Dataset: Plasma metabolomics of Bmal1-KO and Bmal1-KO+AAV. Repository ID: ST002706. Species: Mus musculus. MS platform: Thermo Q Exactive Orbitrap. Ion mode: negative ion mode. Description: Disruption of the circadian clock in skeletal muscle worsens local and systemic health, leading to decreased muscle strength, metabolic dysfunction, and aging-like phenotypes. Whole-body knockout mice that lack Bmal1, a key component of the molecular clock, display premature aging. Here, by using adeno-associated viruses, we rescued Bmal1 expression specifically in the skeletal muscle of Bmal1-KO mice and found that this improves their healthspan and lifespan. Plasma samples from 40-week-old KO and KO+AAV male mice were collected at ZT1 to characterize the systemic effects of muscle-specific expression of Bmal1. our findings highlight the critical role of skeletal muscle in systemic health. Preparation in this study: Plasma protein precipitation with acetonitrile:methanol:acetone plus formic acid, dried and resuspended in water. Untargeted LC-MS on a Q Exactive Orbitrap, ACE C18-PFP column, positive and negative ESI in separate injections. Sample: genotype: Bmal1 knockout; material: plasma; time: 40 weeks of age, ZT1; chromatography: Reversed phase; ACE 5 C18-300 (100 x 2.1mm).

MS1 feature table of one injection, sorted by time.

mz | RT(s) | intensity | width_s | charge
607.162 | 59 | 5.3e5 | 4 | -
291.600 | 59 | 3.9e5 | 2 | -
243.017 | 59 | 2.0e5 | 2 | -
416.098 | 59 | 1.8e5 | 8 | -
134.894 | 59 | 1.2e5 | 2 | -
725.104 | 59 | 1.2e5 | 1 | -
963.193 | 60 | 3.5e5 | 7 | 1
672.104 | 60 | 1.4e5 | 2 | -
943.205 | 60 | 1.4e5 | 3 | -
88.036 | 60 | 1.3e5 | 2 | -
205.034 | 60 | 8.8e4 | 3 | -
211.002 | 60 | 1.1e5 | 5 | -
942.215 | 60 | 2.7e5 | 7 | -
241.048 | 60 | 1.1e5 | 2 | -
352.026 | 60 | 9.4e4 | 2 | -
742.203 | 60 | 1.6e5 | 2 | -
210.007 | 60 | 1.4e5 | 2 | -
647.086 | 60 | 1.2e5 | 4 | -
142.998 | 60 | 1.0e5 | 4 | -
115.040 | 60 | 1.8e5 | 1 | -
720.221 | 60 | 1.6e5 | 2 | -
307.083 | 61 | 5.8e5 | 3 | -
354.991 | 61 | 4.8e5 | 5 | 1
198.071 | 61 | 2.9e5 | 2 | -
98.955 | 61 | 2.7e5 | 2 | -
306.089 | 61 | 1.4e5 | 2 | -
767.263 | 61 | 1.9e5 | 2 | -
496.153 | 61 | 9.9e4 | 3 | -
196.074 | 61 | 7.8e5 | 3 | -
176.993 | 61 | 5.8e5 | 5 | -
146.082 | 61 | 5.4e5 | 3 | -
226.997 | 61 | 2.5e5 | 2 | -
788.244 | 61 | 2.3e5 | 2 | -
450.112 | 61 | 2.0e5 | 2 | -
936.207 | 61 | 1.1e5 | 3 | -
941.210 | 61 | 7.1e5 | 10 | -
247.063 | 61 | 6.9e5 | 3 | 1
247.094 | 61 | 6.8e5 | 8 | -
474.169 | 61 | 4.7e5 | 3 | -
254.981 | 61 | 3.9e5 | 5 | -
233.047 | 61 | 3.5e5 | 3 | -
206.103 | 61 | 2.4e5 | 2 | -
178.990 | 61 | 2.0e5 | 3 | -
391.047 | 61 | 1.4e5 | 3 | -
744.280 | 61 | 6.4e5 | 3 | 1
645.089 | 61 | 1.7e5 | 3 | -
623.132 | 61 | 1.4e5 | 4 | -
88.036 | 61 | 9.2e4 | 1 | -
913.220 | 61 | 9.1e4 | 4 | -
766.260 | 62 | 4.5e5 | 3 | -
299.098 | 62 | 2.4e5 | 2 | -
136.991 | 62 | 1.0e5 | 4 | -
532.130 | 62 | 9.1e4 | 2 | -
897.247 | 62 | 7.1e5 | 7 | -
140.996 | 62 | 3.7e5 | 7 | -
480.092 | 62 | 2.1e5 | 3 | -
155.046 | 62 | 6.7e5 | 3 | -
335.071 | 62 | 3.0e5 | 2 | -
232.046 | 62 | 1.6e5 | 2 | -
98.949 | 62 | 1.6e5 | 3 | -
202.091 | 62 | 1.1e5 | 1 | -
174.096 | 62 | 9.3e4 | 3 | -
100.946 | 62 | 9.1e4 | 2 | -
607.163 | 62 | 7.4e5 | 6 | -
935.198 | 62 | 2.6e5 | 8 | -
411.031 | 62 | 5.5e5 | 14 | -
86.024 | 62 | 1.3e5 | 2 | -
79.956 | 62 | 9.9e4 | 2 | -
142.993 | 63 | 1.3e5 | 5 | -
189.004 | 63 | 2.5e5 | 4 | -
290.561 | 63 | 2.1e5 | 2 | -
102.019 | 63 | 1.8e5 | 3 | -
274.078 | 63 | 1.2e5 | 6 | -
229.032 | 63 | 9.3e4 | 3 | -
72.992 | 63 | 1.0e5 | 3 | -
88.036 | 63 | 9.2e4 | 1 | -
194.049 | 63 | 9.2e4 | 2 | -
608.162 | 63 | 1.1e5 | 3 | -
151.007 | 63 | 8.4e4 | 1 | -
267.072 | 63 | 3.9e5 | 8 | -
197.007 | 63 | 2.1e5 | 3 | -
146.964 | 64 | 5.6e5 | 6 | -
629.145 | 64 | 1.8e5 | 6 | -
352.025 | 64 | 1.1e5 | 5 | -
488.119 | 64 | 4.3e5 | 3 | 1
957.181 | 64 | 1.6e5 | 5 | -
154.996 | 64 | 4.8e5 | 7 | -
285.083 | 64 | 1.4e5 | 7 | -
640.090 | 64 | 1.1e5 | 4 | -
202.926 | 64 | 1.0e5 | 3 | -
105.960 | 64 | 4.6e5 | 3 | -
246.061 | 64 | 2.2e5 | 4 | -
115.934 | 64 | 1.9e5 | 3 | -
89.991 | 64 | 1.1e5 | 2 | -
160.941 | 64 | 1.0e5 | 4 | -
112.040 | 64 | 6.6e5 | 4 | -
348.001 | 64 | 3.4e5 | 7 | -
373.021 | 64 | 1.4e5 | 6 | -
233.936 | 65 | 1.2e5 | 3 | -
193.071 | 65 | 1.1e5 | 2 | -
394.009 | 65 | 9.8e4 | 9 | -
410.977 | 65 | 9.4e4 | 6 | -
183.848 | 65 | 1.1e5 | 3 | -
205.035 | 65 | 1.4e5 | 3 | -
187.022 | 65 | 1.1e5 | 3 | -
201.135 | 65 | 1.0e5 | 2 | -
275.072 | 65 | 8.5e4 | 3 | -
94.925 | 65 | 8.0e5 | 1 | -
126.953 | 65 | 1.5e5 | 2 | -
182.997 | 65 | 1.4e5 | 2 | -
291.595 | 65 | 1.3e5 | 3 | -
693.085 | 66 | 1.7e5 | 4 | -
265.056 | 66 | 1.5e5 | 2 | -
160.842 | 66 | 2.0e5 | 6 | -
162.839 | 66 | 1.8e5 | 6 | -
146.082 | 66 | 1.6e5 | 4 | -
450.964 | 66 | 1.2e5 | 7 | -
358.031 | 66 | 9.7e4 | 7 | -
197.022 | 66 | 2.2e5 | 3 | -
433.015 | 66 | 1.8e5 | 8 | -
416.985 | 66 | 1.0e5 | 4 | -
174.060 | 66 | 1.2e5 | 3 | -
126.020 | 67 | 7.8e5 | 6 | 1
229.049 | 67 | 1.8e5 | 3 | -
373.002 | 67 | 1.4e5 | 8 | -
130.062 | 67 | 1.4e5 | 10 | -
243.028 | 67 | 9.9e4 | 2 | -
264.965 | 67 | 9.0e4 | 4 | -
218.817 | 67 | 8.6e4 | 5 | -
321.063 | 67 | 3.9e5 | 2 | 1
337.024 | 67 | 2.1e5 | 2 | -
320.065 | 67 | 1.1e5 | 2 | -
178.064 | 67 | 9.6e4 | 2 | -
231.015 | 67 | 9.2e4 | 2 | -
150.023 | 67 | 9.0e4 | 5 | -
160.915 | 67 | 1.2e5 | 9 | -
201.988 | 67 | 1.7e5 | 4 | -
239.077 | 67 | 1.9e5 | 3 | -
308.992 | 67 | 1.9e5 | 3 | -
118.931 | 67 | 9.1e4 | 9 | -
71.013 | 68 | 5.1e5 | 2 | -
275.021 | 68 | 2.8e5 | 3 | 1
291.602 | 68 | 1.1e5 | 2 | -
250.928 | 68 | 9.8e4 | 2 | -
356.006 | 68 | 8.5e4 | 4 | -
135.018 | 68 | 6.4e5 | 5 | -
469.068 | 68 | 6.2e5 | 3 | 1
491.050 | 68 | 3.1e5 | 3 | 1
270.913 | 68 | 1.7e5 | 3 | -
252.962 | 68 | 1.1e5 | 3 | -
272.911 | 68 | 1.0e5 | 3 | -
447.086 | 68 | 7.8e5 | 3 | 1
201.001 | 68 | 3.3e5 | 3 | -
222.984 | 68 | 2.9e5 | 3 | -
187.109 | 68 | 1.4e5 | 3 | -
386.033 | 68 | 1.3e5 | 5 | -
212.018 | 68 | 8.6e4 | 3 | -
289.018 | 68 | 5.4e5 | 3 | 1
195.811 | 68 | 2.2e5 | 3 | -
199.805 | 68 | 1.3e5 | 4 | -
485.042 | 68 | 1.2e5 | 3 | -
507.023 | 68 | 8.9e4 | 3 | -
197.808 | 68 | 2.7e5 | 3 | -
248.932 | 68 | 1.1e5 | 3 | -
310.999 | 68 | 9.8e4 | 2 | -
212.955 | 69 | 5.7e5 | 3 | 1
513.031 | 69 | 1.1e5 | 3 | -
152.995 | 69 | 1.1e5 | 2 | -
178.054 | 69 | 1.2e5 | 3 | -
206.001 | 69 | 9.9e4 | 3 | 1
228.903 | 69 | 8.8e4 | 6 | -
204.004 | 69 | 3.2e5 | 2 | -
214.033 | 70 | 1.2e5 | 3 | -
152.884 | 70 | 2.2e5 | 9 | -
129.056 | 70 | 9.4e4 | 11 | -
175.025 | 70 | 5.9e5 | 4 | -
150.886 | 70 | 2.3e5 | 9 | -
72.992 | 70 | 1.4e5 | 6 | -
132.973 | 70 | 1.3e5 | 2 | -
254.032 | 70 | 9.4e4 | 3 | -
108.902 | 70 | 1.5e5 | 10 | -
145.034 | 70 | 1.0e5 | 5 | -
172.073 | 70 | 4.0e5 | 3 | -
452.119 | 70 | 2.7e5 | 3 | 1
96.922 | 70 | 1.7e5 | 11 | -
110.899 | 70 | 1.2e5 | 8 | -
416.142 | 70 | 9.8e4 | 5 | -
233.155 | 70 | 8.5e4 | 8 | -
149.045 | 71 | 7.9e5 | 3 | 1
200.965 | 71 | 4.7e5 | 10 | -
154.919 | 71 | 2.5e5 | 6 | -
247.094 | 71 | 2.5e5 | 3 | -
160.025 | 71 | 1.8e5 | 4 | -
114.020 | 71 | 1.4e5 | 3 | -
74.024 | 71 | 1.2e5 | 2 | -
201.034 | 71 | 9.3e4 | 3 | -
296.133 | 71 | 1.2e5 | 3 | -
176.028 | 71 | 1.2e5 | 4 | -
160.062 | 71 | 8.5e4 | 2 | -
222.008 | 71 | 3.4e5 | 4 | -
